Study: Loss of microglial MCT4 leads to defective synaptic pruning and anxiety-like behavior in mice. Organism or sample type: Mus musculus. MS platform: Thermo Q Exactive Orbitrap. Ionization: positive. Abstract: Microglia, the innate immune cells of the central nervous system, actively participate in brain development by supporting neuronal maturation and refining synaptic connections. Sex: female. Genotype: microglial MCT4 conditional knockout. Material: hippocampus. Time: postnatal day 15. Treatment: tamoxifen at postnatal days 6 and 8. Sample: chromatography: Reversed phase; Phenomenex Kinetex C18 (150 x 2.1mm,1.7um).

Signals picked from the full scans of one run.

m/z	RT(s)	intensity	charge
98.512	2	2.1e7	-
90.526	2	1.4e7	-
81.521	2	3.9e6	-
102.034	4	1.3e7	-
70.013	5	1.7e6	-
70.013	7	1.5e6	-
102.034	7	1.7e7	-
89.507	7	4.9e6	-
159.969	7	3.3e6	-
98.512	8	2.1e7	-
83.060	8	5.8e6	-
83.061	9	8.2e6	-
113.964	9	1.8e7	-
159.969	9	3.4e6	-
83.060	9	1.1e7	-
109.023	9	1.5e6	-
90.526	10	1.4e7	-
113.964	11	1.9e7	-
83.060	11	1.1e7	-
90.526	13	1.1e7	-
89.507	14	5.1e6	-
70.013	15	1.5e6	-
113.964	15	1.9e7	-
81.521	15	4.0e6	-
159.969	15	3.5e6	-
111.039	15	2.2e6	-
102.034	15	2.0e7	-
83.060	15	1.3e7	-
81.521	16	3.1e6	-
143.040	16	1.5e6	-
98.512	17	2.1e7	-
90.526	17	1.5e7	-
81.521	17	4.0e6	-
109.023	17	1.7e6	1
102.034	18	1.6e7	-
83.060	18	1.1e7	-
111.039	18	2.5e6	-
90.526	19	1.3e7	-
159.969	20	3.3e6	-
139.018	20	2.0e6	-
83.061	20	9.3e6	-
90.526	21	1.2e7	-
111.039	21	1.8e6	-
89.507	22	4.4e6	-
98.512	23	2.2e7	-
90.526	23	1.5e7	-
113.964	23	1.9e7	-
89.507	23	4.5e6	-
102.034	24	1.6e7	-
83.060	24	9.7e6	-
159.969	24	3.7e6	-
81.521	25	3.2e6	-
143.997	25	2.2e6	-
97.515	27	1.3e6	1
70.013	27	1.4e6	-
143.997	28	1.7e6	-
139.018	28	1.8e6	-
83.060	28	9.3e6	-
113.964	29	1.9e7	-
81.521	29	3.9e6	-
111.039	29	2.2e6	-
89.507	30	4.9e6	-
159.969	30	3.7e6	-
81.521	30	3.2e6	-
98.512	31	2.2e7	-
102.034	32	1.9e7	-
89.507	32	5.7e6	-
81.521	32	4.3e6	-
97.991	32	2.2e6	-
139.018	32	2.1e6	-
109.023	32	1.7e6	1
131.974	32	7.5e6	-
143.997	32	2.2e6	-
98.512	32	2.3e7	-
113.964	33	2.5e7	-
159.969	33	5.3e6	-
70.013	33	1.5e6	-
88.023	33	8.1e5	-
77.999	33	7.5e5	-
98.512	34	2.4e7	-
98.512	34	2.5e7	-
146.165	34	7.4e6	1
110.522	34	2.4e6	-
111.020	34	2.2e6	-
109.023	34	1.9e6	-
97.515	34	1.5e6	1
129.139	34	1.5e6	1
102.034	35	1.8e7	-
90.526	35	1.4e7	-
141.959	35	8.9e6	-
131.974	35	8.6e6	-
89.507	35	6.7e6	-
82.014	35	2.2e6	1
83.536	35	6.6e6	-
72.081	35	2.6e6	1
83.039	35	2.1e6	-
71.029	35	1.8e6	-
74.531	35	1.2e6	-
101.025	35	1.2e6	-
255.939	35	8.5e5	1
94.045	36	6.5e7	1
123.040	36	3.6e7	1
151.035	36	3.3e7	1
128.019	36	1.2e7	1
94.546	36	1.1e7	-
95.044	36	9.2e6	-
100.024	36	7.2e6	1
83.038	36	5.4e6	-
110.009	36	4.9e6	1
124.041	36	4.5e6	1
141.051	36	4.4e6	1
164.067	36	3.5e6	1
152.036	36	3.4e6	1
118.035	36	1.5e6	1
89.107	36	1.4e6	-
129.020	36	1.3e6	1
74.032	36	1.1e6	-
265.016	36	9.4e5	1
192.062	36	8.8e5	1
242.000	36	7.4e5	1
82.537	36	4.8e7	1
126.103	36	1.4e6	1
141.959	36	7.5e6	-
110.522	36	1.7e6	-
70.013	36	1.2e6	-
147.113	37	2.5e7	1
130.087	37	1.4e7	1
84.081	37	3.5e6	1
114.061	37	1.8e6	-
143.997	37	1.7e6	-
156.077	37	1.3e7	1
169.095	37	1.4e6	-
123.594	37	8.4e5	-
207.051	37	1.4e6	-
191.077	37	1.0e6	-
178.059	37	8.4e5	-
175.119	38	5.8e6	1
189.160	38	5.7e6	1
90.977	38	5.0e6	-
226.952	38	2.1e6	-
158.964	38	1.2e6	-
216.015	38	9.8e5	-
378.901	38	9.5e5	-
122.925	38	4.1e7	1
274.873	38	1.8e7	1
258.899	38	1.4e7	-
290.847	38	8.4e6	-
242.926	38	7.8e6	-
190.912	38	7.3e6	-
206.886	38	6.5e6	-
342.861	38	4.5e6	-
410.848	38	4.2e6	-
426.822	38	4.0e6	-
494.810	38	3.6e6	-
358.835	38	3.1e6	-
326.887	38	3.0e6	-
478.836	38	3.0e6	-
510.784	38	2.8e6	-
394.875	38	2.5e6	-
292.845	38	2.3e6	-
442.796	38	2.1e6	-
174.938	38	2.0e6	-
562.797	38	1.8e6	-
260.898	38	1.8e6	-
578.771	38	1.7e6	-
462.862	38	1.5e6	-
646.759	38	1.4e6	-
546.823	38	1.4e6	-
630.785	38	1.3e6	-
208.884	38	1.3e6	-
526.758	38	1.3e6	-
428.820	38	1.2e6	-
496.808	38	1.1e6	-
310.913	38	1.1e6	-
84.911	38	9.7e5	-
192.910	38	9.7e5	-
594.745	38	9.4e5	-
344.859	38	9.3e5	-
512.782	38	9.0e5	-
360.833	38	8.9e5	-
412.846	38	8.5e5	-
444.794	38	7.5e5	-
614.811	38	7.3e5	-
79.990	38	7.3e5	-
201.934	39	1.1e7	-
185.960	39	8.9e6	-
219.027	39	4.2e6	-
169.986	39	4.1e6	-
201.964	39	1.8e6	-
203.932	39	1.4e6	-
104.107	39	1.8e8	1
163.978	39	2.4e7	1
185.033	39	1.5e7	-
169.059	39	8.6e6	-
76.039	39	5.7e6	-
222.029	39	5.0e6	-
296.066	39	4.3e6	-
203.053	39	3.4e6	-
179.983	39	2.9e6	-
206.055	39	2.6e6	-
280.092	39	1.6e6	-
435.989	39	1.2e6	-
289.023	39	1.1e6	-
147.077	39	1.2e8	1
84.045	39	1.3e7	1
106.050	39	1.1e7	1
137.071	39	5.5e6	-
398.033	39	3.8e6	-
523.048	39	2.6e6	-
414.008	39	2.3e6	-
273.018	39	1.7e6	-
414.037	39	1.1e6	-
150.000	39	1.1e6	-
87.063	39	9.1e5	-
429.970	39	9.1e5	-
148.061	40	2.5e8	1
130.050	40	1.5e8	1
104.071	40	1.4e8	1
126.022	40	8.0e7	1
184.073	40	4.9e7	1
134.045	40	1.9e7	1
258.110	40	1.1e7	1
102.055	40	1.0e7	1
142.027	40	9.5e6	-
251.037	40	5.0e6	-
523.104	40	4.9e6	-
273.075	40	4.8e6	1
163.116	40	4.2e6	-
118.061	40	3.3e6	-
176.103	40	2.5e6	-
539.022	40	2.4e6	-
88.039	40	2.3e6	-
69.034	40	2.2e6	-
648.119	40	1.9e6	-
773.078	40	1.8e6	-
517.070	40	1.6e6	-
131.501	40	1.6e6	-
159.077	40	1.6e6	-
259.059	40	1.5e6	-
101.071	40	1.3e6	-
392.056	40	1.1e6	-
88.047	40	1.1e6	-
295.114	40	1.0e6	-
171.077	40	9.6e5	-
149.058	40	8.8e5	-
398.090	40	8.6e5	-
525.100	40	8.5e5	-
522.120	40	8.0e5	-
304.956	40	8.0e5	-
110.027	40	7.7e5	-
216.063	40	7.6e5	-
90.055	40	2.5e7	1
267.041	40	2.1e6	-
220.968	40	2.0e6	-
170.043	40	1.6e6	-
186.016	40	1.5e6	-
157.061	40	8.5e5	-
289.079	40	7.9e5	-
132.077	40	3.0e9	1
133.074	40	3.0e7	1
114.066	40	1.3e7	1
263.146	40	9.5e6	1
129.066	40	4.0e6	-
170.033	40	4.0e6	-
249.156	40	3.4e6	-
74.060	40	3.4e6	-
154.059	40	2.8e6	-
72.056	40	2.3e6	-
87.079	40	2.2e6	-
119.090	40	1.2e6	-
191.103	40	1.1e6	-
324.059	40	1.1e6	-
152.014	40	9.1e5	-
214.051	40	8.0e5	-
276.119	40	7.8e5	-
146.118	40	1.6e7	1
83.060	40	1.2e7	-
122.027	40	7.7e5	-
116.071	41	3.9e7	1
98.984	41	2.3e6	-
70.065	41	2.2e6	-
162.076	41	1.7e6	-
332.095	41	7.4e5	-
244.093	41	3.1e6	-
310.113	41	1.1e6	-
332.562	41	7.7e5	-
348.071	41	1.8e7	1
112.051	41	1.9e6	-
263.016	41	1.3e6	-
247.042	42	2.9e6	1
136.062	42	1.2e6	-
308.091	42	1.4e8	1
137.046	42	7.4e7	1
204.123	42	7.3e7	1
123.055	42	5.0e7	1
118.086	42	2.4e7	-
160.133	42	2.0e7	1
83.060	42	1.6e7	-
182.081	42	1.2e7	1
150.059	42	1.1e7	1
349.055	42	7.9e6	1
177.040	42	6.3e6	1
72.081	42	6.2e6	1
146.093	42	6.1e6	-
269.088	42	5.2e6	1
130.087	42	3.6e6	1
346.047	42	3.1e6	1
136.076	42	3.0e6	1
241.155	42	2.8e6	1
133.032	42	2.8e6	-
165.055	42	2.4e6	-
277.103	42	2.2e6	1
194.118	42	2.0e6	1
364.065	42	1.6e6	1
141.018	42	1.5e6	-
248.149	42	1.4e6	-
615.176	42	1.3e6	-
192.160	42	1.3e6	-
284.099	42	1.1e6	-
656.139	42	1.1e6	-
229.155	42	1.0e6	-
268.104	42	9.9e5	-
307.044	42	9.6e5	-
159.028	42	9.6e5	-
129.018	42	9.2e5	-
138.043	42	9.1e5	-
119.049	42	8.1e5	-
176.056	42	1.4e7	1
330.073	42	6.5e6	1
158.045	42	3.4e6	-
146.027	42	1.4e6	-
218.139	42	1.4e6	-
291.070	42	1.2e6	-
214.011	42	1.1e6	1
113.035	42	1.0e6	-
153.041	42	8.4e5	-
198.038	43	9.5e6	1
104.107	43	5.6e6	-
125.987	43	1.5e6	-
149.024	43	1.2e6	-
261.058	43	1.2e6	-
271.985	43	7.7e5	-
313.012	43	7.4e5	-
132.102	43	8.1e6	1
98.984	43	6.5e6	-
86.097	43	2.3e6	-
371.037	43	1.2e6	-
110.522	43	1.1e6	-
140.011	43	9.9e5	-
172.957	43	3.6e6	1
81.521	44	2.5e6	-
98.512	44	1.1e7	-
102.034	44	1.0e7	-
81.521	45	3.0e6	-
83.060	45	1.7e7	-
98.512	45	1.2e7	-
90.526	45	7.8e6	-
74.060	45	3.6e6	-
102.034	46	1.6e7	-
127.980	46	4.0e6	1
89.507	46	3.8e6	-
234.957	46	2.9e6	1
169.006	46	2.3e6	1
145.990	46	1.9e6	-
110.522	46	1.8e6	-
218.984	46	1.5e6	-
97.534	46	1.1e6	-
193.930	46	1.0e6	-
105.520	46	1.0e6	-
154.990	46	1.5e7	-
125.986	46	2.4e6	-
138.996	46	9.0e5	-
143.997	46	8.2e5	-
308.091	50	2.5e7	1
307.083	50	1.5e6	2
137.046	50	1.4e7	1
134.045	50	6.1e6	1
227.011	50	3.7e6	1
150.059	50	1.9e6	1
159.028	50	1.5e6	1
88.039	50	1.3e6	-
255.029	50	7.6e5	1
405.023	50	7.3e5	1
176.056	51	1.5e7	1
198.037	51	1.3e7	1
90.526	51	7.3e6	-
158.045	51	4.0e6	1
271.001	51	1.8e6	1
148.532	51	1.7e6	-
195.029	51	9.2e5	2
102.034	52	1.1e7	-
132.077	52	5.2e6	-
83.060	52	1.0e7	-
90.526	52	9.9e6	-
159.969	52	2.8e6	-
182.081	52	2.1e6	1
81.521	53	2.8e6	-
120.024	53	7.8e5	-
89.507	54	3.6e6	-
113.964	55	1.6e7	-
